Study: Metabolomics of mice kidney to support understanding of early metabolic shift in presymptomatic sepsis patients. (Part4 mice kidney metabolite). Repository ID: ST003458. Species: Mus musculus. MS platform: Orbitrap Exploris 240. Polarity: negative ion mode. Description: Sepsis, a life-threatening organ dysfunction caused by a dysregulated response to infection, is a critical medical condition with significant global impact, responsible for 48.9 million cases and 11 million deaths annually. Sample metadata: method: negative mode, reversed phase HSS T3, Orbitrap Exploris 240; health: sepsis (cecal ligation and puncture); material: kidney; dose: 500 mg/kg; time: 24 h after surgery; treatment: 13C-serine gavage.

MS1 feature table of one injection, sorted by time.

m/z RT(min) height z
334.144 6.08 3.9e5 1
320.129 6.08 3.5e5 -
480.210 6.08 3.4e5 -
171.012 6.08 2.5e5 -
359.193 6.08 2.4e5 -
439.197 6.08 1.7e5 -
517.213 6.08 1.7e5 -
294.102 6.08 1.6e5 -
344.183 6.08 1.4e5 -
473.187 6.08 1.3e5 -
395.170 6.08 1.1e5 -
535.250 6.08 1.1e5 -
238.076 6.10 5.9e5 -
204.115 6.10 4.9e5 -
416.165 6.10 2.3e5 -
428.252 6.10 1.9e5 -
770.417 6.10 1.9e5 1
445.054 6.10 1.3e5 -
250.075 6.10 1.2e5 -
269.067 6.11 7.1e5 1
366.180 6.11 5.4e5 1
684.332 6.11 3.8e5 1
393.199 6.11 3.2e5 -
286.177 6.11 3.1e5 -
102.949 6.11 2.8e5 -
602.262 6.11 2.8e5 -
413.126 6.11 2.7e5 -
520.245 6.11 2.5e5 -
527.331 6.11 2.3e5 -
387.188 6.11 1.7e5 -
430.129 6.11 1.6e5 -
318.149 6.11 1.6e5 -
375.171 6.11 1.6e5 -
366.167 6.11 1.2e5 -
389.186 6.11 1.0e5 -
374.078 6.12 6.1e5 1
357.251 6.12 5.0e5 -
204.030 6.12 4.7e5 -
674.342 6.12 3.1e5 2
364.049 6.12 2.7e5 -
